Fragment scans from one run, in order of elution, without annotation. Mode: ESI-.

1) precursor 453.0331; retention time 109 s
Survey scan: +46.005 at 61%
mz = 55.8999,97.8935,143.0103,213.0145,302.1948,453.0336
rel_int = 9,9,24,50,11,100

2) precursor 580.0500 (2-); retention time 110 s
mz = 51.1770,60.8115,79.7514,126.2092,136.3464,162.6187,173.3860,190.1741,197.1274,202.9902,215.6993,250.3992,260.9831,367.0333,388.9695,472.2680,580.0484
rel_int = 6,13,6,7,6,7,6,7,7,6,31,7,6,12,6,6,100

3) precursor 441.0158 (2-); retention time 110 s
mz = 60.8085,77.5577,96.9592,103.1091,110.7016,118.7789,215.6828,278.3832,316.1271,441.0174
rel_int = 11,5,12,5,5,5,37,5,5,100

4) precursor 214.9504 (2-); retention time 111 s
mz = 54.6232,60.9846,62.6486,63.6488,82.4765,112.9852,116.9951,122.8931,125.8727,128.9950,166.9924,186.8981,194.9874,195.0060
rel_int = 16,43,15,21,18,23,27,100,39,41,61,72,99,31

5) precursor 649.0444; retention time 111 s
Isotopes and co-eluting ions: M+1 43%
mz = 60.9802,60.9835,66.0270,128.8253,150.0953,302.2335,435.0226,573.6123,649.0449
rel_int = 15,30,13,10,9,19,25,13,100

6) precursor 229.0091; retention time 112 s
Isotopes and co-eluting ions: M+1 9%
mz = 215.1033,229.0091
rel_int = 1,100

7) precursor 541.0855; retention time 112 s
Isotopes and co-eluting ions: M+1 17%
mz = 213.0149,215.8247,302.2304,339.8104,497.0946
rel_int = 67,12,18,12,100

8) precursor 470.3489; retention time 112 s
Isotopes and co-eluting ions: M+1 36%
mz = 66.0589,107.9813,111.0805,173.0811,302.2324,470.3503
rel_int = 7,5,69,100,6,11

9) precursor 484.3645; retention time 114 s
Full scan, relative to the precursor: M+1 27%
mz = 50.0602,125.0961,150.8437,169.0864,187.0969,318.3307,426.2630,484.3644
rel_int = 4,77,5,5,100,5,5,15

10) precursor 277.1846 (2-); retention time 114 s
mz = 74.9493,79.9563,80.9638,83.2695,85.1390,107.9225,167.9221,192.9891,216.9892,217.5832,228.9893,256.9844,257.4353,277.1843
rel_int = 2,41,3,2,2,2,2,3,3,5,3,6,2,100

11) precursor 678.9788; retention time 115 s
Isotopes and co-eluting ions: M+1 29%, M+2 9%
mz = 60.9834,60.9865,67.9925,166.9920,175.0372,221.0045,226.2614,334.1629,374.6752
rel_int = 23,38,20,100,20,17,19,20,21

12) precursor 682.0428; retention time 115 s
mz = 60.9831,203.0424,213.0149,398.1344,453.0318
rel_int = 71,35,43,34,100

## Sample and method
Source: Mus musculus
MS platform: Thermo Q Exactive HF-X Orbitrap
This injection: strain: C57BL/6J; material: liver; genotype: p53 K316P mutant; method: reversed phase C18 lipidomics, positive/negative switching; extract: water/methanol/MTBE liquid-liquid partition; chromatography: Reversed phase; Acquity BEH C18 (100 x 2.1mm, 1.7um)
Study: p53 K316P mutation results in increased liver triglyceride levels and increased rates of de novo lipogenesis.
